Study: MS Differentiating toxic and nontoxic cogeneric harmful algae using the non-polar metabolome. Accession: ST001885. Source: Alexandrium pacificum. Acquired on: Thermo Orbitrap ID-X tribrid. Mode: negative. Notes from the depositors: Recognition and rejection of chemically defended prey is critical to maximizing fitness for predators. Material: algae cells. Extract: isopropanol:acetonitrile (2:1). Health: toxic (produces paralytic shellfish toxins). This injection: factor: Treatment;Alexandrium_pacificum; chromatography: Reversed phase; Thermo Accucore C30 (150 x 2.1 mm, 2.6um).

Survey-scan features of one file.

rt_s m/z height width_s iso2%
219 591.535 1.9e5 9 -
219 1617.141 1.4e5 3 -
219 751.609 1.1e5 8 -
219 597.452 1.1e5 6 -
219 595.530 5.7e5 7 -
219 867.530 5.5e5 5 -
219 933.567 4.8e5 6 15
219 719.511 4.2e5 7 -
219 917.546 3.8e5 4 -
219 869.557 3.6e5 18 -
219 997.519 3.0e5 4 -
219 552.509 2.8e5 11 -
219 662.500 2.1e5 4 -
219 653.500 1.9e5 7 -
219 707.487 1.7e5 9 -
219 721.599 1.6e5 9 -
219 663.593 1.6e5 10 -
219 595.494 1.5e5 5 -
219 665.572 1.5e5 7 -
219 661.577 1.5e5 9 -
219 637.468 1.4e5 6 -
219 670.433 1.3e5 3 -
219 765.625 1.2e5 12 -
220 621.521 5.3e5 8 -
220 722.468 5.3e5 4 -
220 647.453 4.4e5 5 -
220 579.535 4.2e5 8 -
220 712.516 3.7e5 4 -
220 705.371 3.5e5 4 -
220 609.546 3.1e5 11 -
220 986.504 2.5e5 3 -
220 786.529 2.2e5 5 43
220 433.263 2.0e5 4 -
220 607.530 2.0e5 9 -
220 623.562 1.6e5 10 -
220 735.615 1.6e5 10 -
220 593.515 1.5e5 12 -
220 999.498 1.5e5 4 -
220 547.438 1.5e5 3 -
220 649.614 1.4e5 11 -
220 231.932 1.4e5 9 -
220 643.494 1.3e5 6 -
220 725.500 1.3e5 6 -
220 749.557 1.3e5 7 -
220 669.429 1.2e5 3 -
220 618.474 1.1e5 6 -
221 861.546 2.8e5 4 -
221 849.585 2.6e5 6 -
221 735.465 2.5e5 4 -
221 691.458 2.0e5 4 -
221 173.435 1.8e5 9 -
221 467.422 1.7e5 4 -
221 1337.918 1.6e5 3 -
221 865.514 1.5e5 5 -
221 721.635 1.4e5 9 -
221 677.572 1.4e5 9 -
221 535.474 1.3e5 12 -
221 707.619 1.3e5 11 -
221 779.543 1.2e5 3 -
221 825.531 1.2e5 8 -
221 931.523 6.1e5 4 17
221 481.427 2.5e5 9 -
221 720.448 2.1e5 4 -
221 549.454 1.7e5 5 -
221 523.474 1.6e5 7 -
221 605.551 1.3e5 11 -
221 749.630 1.2e5 11 -
221 440.419 1.1e5 13 -
221 181.087 1.1e5 8 -
222 958.611 7.2e5 5 18
222 847.569 6.0e5 4 -
222 1361.919 5.3e5 4 49
222 983.595 5.3e5 5 -
222 293.176 4.0e5 8 -
222 823.569 2.5e5 3 -
222 897.589 2.1e5 4 -
222 455.422 2.0e5 3 -
222 984.679 1.9e5 7 -
222 679.588 1.8e5 10 -
222 673.468 1.6e5 7 -
222 563.504 1.5e5 9 -
222 647.598 1.5e5 8 -
222 806.498 1.3e5 4 -
222 657.452 1.2e5 4 -
222 411.221 5.8e5 4 -
222 845.542 3.1e5 4 -
222 521.459 2.7e5 8 -
222 693.604 2.6e5 9 -
222 580.539 2.2e5 7 -
222 969.756 2.2e5 4 -
222 311.296 1.8e5 4 -
222 691.588 1.5e5 9 -
222 170.833 1.5e5 4 -
222 913.498 1.5e5 3 -
222 610.549 1.3e5 12 -
222 513.465 1.3e5 3 -
222 583.421 1.2e5 6 -
222 664.516 1.2e5 6 -
222 719.619 1.2e5 13 -
222 487.020 1.2e5 39 -
222 969.687 1.2e5 6 -
222 677.609 1.2e5 8 -
222 795.523 1.2e5 6 -
222 753.471 1.1e5 3 -
223 819.525 6.0e5 3 -
223 159.975 3.0e5 7 -
223 1279.811 1.2e5 2 -
223 1239.652 3.8e5 3 32
223 622.524 2.5e5 7 -
223 749.515 2.4e5 4 -
223 509.459 2.1e5 6 -
223 1016.516 2.1e5 3 -
223 579.499 1.8e5 9 -
223 616.461 1.5e5 5 -
223 693.495 1.4e5 7 -
223 757.503 1.3e5 5 -
223 815.453 1.3e5 6 -
223 539.469 1.3e5 7 -
223 565.360 1.2e5 2 -
223 715.479 1.2e5 3 -
223 1161.636 1.2e5 4 -
223 695.631 1.1e5 4 -
224 715.500 4.4e5 5 -
224 439.416 3.5e5 11 -
224 709.526 3.5e5 6 -
224 842.579 2.8e5 7 -
224 621.546 2.8e5 11 -
224 525.465 2.7e5 4 -
224 695.526 2.5e5 4 -
224 816.519 2.2e5 3 -
224 833.554 2.1e5 4 -
224 968.511 1.9e5 4 -
224 800.478 1.4e5 4 -
224 650.500 1.4e5 7 -
224 879.559 1.3e5 3 -
224 508.446 1.3e5 3 -
224 789.516 7.1e5 4 13
224 793.511 7.0e5 6 51
224 345.104 2.3e5 10 -
224 637.541 1.2e5 11 -
225 647.537 5.9e5 4 21
225 299.099 4.3e5 11 -
225 693.471 2.9e5 4 -
226 688.516 6.9e5 4 -
226 635.453 5.5e5 3 -
226 521.495 4.6e5 7 -
226 967.508 3.0e5 4 -
226 794.488 2.9e5 3 -
226 451.416 2.1e5 8 -
226 815.532 2.1e5 4 -
226 495.443 1.7e5 9 -
226 670.482 1.6e5 4 -
226 812.478 1.3e5 3 -
226 902.637 1.3e5 9 -
226 968.684 1.2e5 7 -
226 757.574 1.2e5 2 -
226 963.549 1.2e5 5 -
226 698.468 5.7e5 3 -
226 748.498 5.3e5 3 -
226 507.443 3.1e5 6 -
226 875.562 3.0e5 3 -
226 634.505 2.9e5 3 -
226 779.499 2.7e5 4 -
226 820.522 2.4e5 5 -
226 776.545 2.2e5 4 -
226 649.516 2.2e5 4 -
226 767.452 2.1e5 2 -
226 859.667 2.0e5 4 -
226 649.577 2.0e5 11 -
226 453.432 1.8e5 3 -
226 710.530 1.8e5 6 -
226 723.542 1.5e5 3 -
227 655.458 5.2e5 2 -
227 649.468 4.6e5 3 -
227 765.516 3.3e5 8 -
227 905.544 2.4e5 4 -
227 707.510 2.1e5 3 -
227 607.567 2.0e5 3 -
227 916.535 1.6e5 2 -
227 857.652 1.2e5 11 -
228 1455.056 3.1e5 3 48
229 1608.175 4.9e5 7 -
229 802.561 2.1e5 5 -
229 173.435 1.6e5 4 -
230 784.573 2.5e5 4 28
230 716.487 2.0e5 6 -
231 1519.090 3.3e5 5 37
231 598.455 3.1e5 3 -
231 1713.182 1.2e5 5 -
231 1607.172 6.0e5 6 -
231 1544.161 2.2e5 3 41
232 913.586 4.8e5 10 -
232 821.518 1.3e5 4 -
233 846.529 4.0e5 6 -
233 623.468 2.2e5 4 -
233 784.574 1.2e5 3 -
233 727.516 2.2e5 4 -
233 899.605 1.9e5 4 -
233 784.561 1.7e5 7 -
233 776.517 1.5e5 6 -
233 1386.944 1.2e5 3 -
234 870.610 6.5e5 6 13
234 551.506 3.3e5 5 -
234 972.627 3.0e5 4 19
234 551.469 2.1e5 3 -
234 730.503 1.5e5 4 -
234 439.416 1.5e5 9 -
234 717.474 1.3e5 4 -
234 788.590 1.2e5 4 -
234 772.558 4.2e5 4 -
234 649.468 3.8e5 4 -
234 521.459 2.9e5 4 -
234 738.532 2.6e5 4 -
234 481.427 2.3e5 6 -
234 621.546 2.3e5 6 -
234 585.328 2.2e5 4 -
234 825.532 2.2e5 4 -
234 679.588 1.8e5 5 -
234 605.551 1.8e5 4 -
234 875.562 1.7e5 3 -
234 465.432 1.6e5 4 -
234 675.483 1.6e5 5 -
234 857.651 1.5e5 6 -
234 653.511 1.5e5 3 -
234 451.416 1.4e5 3 -
234 579.499 1.3e5 9 -
234 735.542 1.3e5 4 -
234 523.474 1.3e5 5 -
234 609.546 1.3e5 5 -
234 591.535 1.3e5 4 -
234 817.468 1.1e5 2 -
235 586.483 7.4e5 3 -
235 635.562 3.9e5 5 -
235 700.477 3.9e5 2 -
235 893.575 3.2e5 4 -
235 736.492 3.0e5 4 -
235 695.445 2.6e5 4 34
235 609.521 2.0e5 4 -
235 1393.942 1.6e5 3 -
235 811.475 1.5e5 3 -
235 453.432 1.4e5 4 -
235 595.530 1.1e5 12 -
236 623.562 3.9e5 6 -
236 819.451 3.5e5 3 -
236 622.460 3.0e5 4 -
236 649.577 2.6e5 8 -
236 669.450 2.0e5 8 -
236 565.520 1.8e5 11 -
236 721.635 1.6e5 10 -
236 761.481 1.2e5 3 -
236 674.476 4.2e5 6 -
236 638.500 3.4e5 4 -
236 862.626 2.7e5 4 -
236 807.518 2.3e5 4 -
236 469.402 1.9e5 4 -
236 1276.938 1.6e5 3 -
236 872.561 1.2e5 3 -
236 871.558 1.2e5 4 -
237 1203.954 1.8e5 3 -
237 680.530 1.6e5 8 -
237 231.932 1.5e5 6 -
237 684.449 2.4e5 4 -
237 1433.001 2.4e5 3 -
237 693.604 1.9e5 12 -
237 1632.072 1.4e5 3 65
238 883.519 5.0e5 5 29
238 977.601 1.4e5 8 -
238 341.145 1.3e5 7 -
238 624.457 1.1e5 4 -
238 1040.901 4.5e5 4 32
238 996.658 4.2e5 4 29
238 745.541 3.3e5 4 -
238 635.537 3.0e5 4 -
238 705.531 2.2e5 9 -
238 786.530 1.8e5 6 -
238 710.465 1.3e5 4 -
239 967.508 5.7e5 6 19
239 772.513 5.4e5 5 10
239 1066.917 3.3e5 4 39
239 864.546 2.0e5 5 -
239 1239.971 1.9e5 3 -
239 573.417 1.5e5 6 -
239 1170.938 1.4e5 3 -
239 835.569 5.9e5 6 -
239 712.492 5.5e5 4 -
239 771.518 3.4e5 4 77
239 383.353 3.3e5 3 -
239 651.484 2.8e5 4 -
239 790.561 2.6e5 4 -
239 825.540 1.7e5 5 -
239 173.436 1.7e5 9 -
239 883.848 1.6e5 3 -
239 159.975 1.5e5 6 -
239 750.552 1.5e5 2 -
239 861.683 1.2e5 8 -
240 459.409 7.6e5 4 29
240 909.580 5.7e5 4 20
240 841.547 5.2e5 5 20
240 1173.713 3.2e5 4 27
240 501.396 2.9e5 4 -
240 537.426 1.9e5 4 -
240 803.545 1.6e5 5 -
240 486.428 1.6e5 4 -
240 700.516 1.2e5 4 -
240 981.487 1.1e5 4 -
241 725.481 7.0e5 4 14
241 648.453 5.1e5 4 -
241 1054.917 4.7e5 4 20
241 715.500 3.0e5 5 -
241 912.582 2.8e5 4 -
241 1105.914 2.1e5 3 -
241 681.473 1.9e5 3 -
241 1079.955 1.8e5 4 -
241 1079.898 1.3e5 3 -
241 699.465 5.1e5 5 -
241 700.492 3.4e5 4 -
241 608.570 1.8e5 25 -
241 655.458 1.5e5 4 -
242 1080.933 6.0e5 4 26
242 679.526 3.3e5 8 -
242 784.475 2.2e5 3 -
242 638.581 1.6e5 24 -
242 698.468 1.3e5 4 -
242 949.570 1.2e5 2 -
242 889.578 1.2e5 5 -
242 816.576 6.4e5 3 12
242 705.542 5.7e5 3 -
242 724.482 2.4e5 4 -
242 549.454 1.3e5 6 -
242 553.483 1.3e5 7 -
243 173.436 1.8e5 6 -
243 859.667 1.5e5 15 -
243 547.511 1.2e5 7 -
243 1451.015 2.3e5 3 43
243 1616.112 1.3e5 3 -
244 893.440 1.4e5 3 -
244 862.505 5.1e5 7 -
244 797.516 4.5e5 4 -
244 798.573 2.0e5 4 -
244 1610.019 1.8e5 4 50
244 561.419 1.3e5 4 -
245 1593.112 6.1e5 4 51
245 1156.933 2.5e5 3 -
245 1155.930 2.1e5 3 -
245 681.531 1.7e5 6 -
245 1016.532 1.3e5 6 -
245 619.567 4.8e5 8 -
245 675.484 4.6e5 5 -
245 955.508 4.1e5 4 -
245 496.457 1.6e5 4 -
246 653.500 2.7e5 7 -
246 521.459 2.0e5 7 -
246 869.558 1.8e5 4 -
246 649.484 1.6e5 3 -
246 925.621 1.6e5 3 -
246 719.620 1.2e5 3 -
246 901.621 1.2e5 3 -
247 745.526 4.0e5 5 -
247 873.537 3.8e5 4 -
247 827.547 2.7e5 4 -
247 1531.087 2.6e5 4 78
247 551.470 2.1e5 4 -
247 760.521 2.0e5 3 -
247 740.547 1.9e5 4 -
247 661.468 1.8e5 3 -
247 1213.903 1.7e5 4 -
247 741.551 1.5e5 2 -
247 929.490 1.3e5 8 -
247 551.542 1.2e5 12 -
247 495.454 4.2e5 4 -
247 637.577 3.7e5 24 -
247 663.593 2.5e5 7 -
247 553.428 2.0e5 5 -
247 455.014 1.6e5 28 -
247 841.657 1.3e5 7 -
247 842.660 1.3e5 4 -
248 199.805 7.5e5 2 -
248 607.567 4.3e5 28 -
248 721.461 3.9e5 5 31
248 516.428 2.8e5 4 -
248 168.836 1.2e5 5 -
248 586.484 4.8e5 4 -
248 299.099 4.8e5 18 -
248 751.496 3.4e5 4 -
248 1571.055 2.2e5 3 58
248 746.530 2.0e5 6 -
248 700.516 1.6e5 2 -
248 1445.974 1.2e5 3 -
248 637.541 1.2e5 8 -
249 845.467 3.9e5 6 21
249 170.833 2.3e5 4 -
249 760.521 2.3e5 3 -
249 702.532 3.5e5 4 -
249 817.657 2.3e5 6 -
249 1597.071 2.0e5 2 -
249 622.460 1.7e5 4 37
249 172.830 1.5e5 5 -
249 1600.079 1.5e5 3 -
250 890.525 5.0e5 4 -
250 858.610 4.3e5 4 17
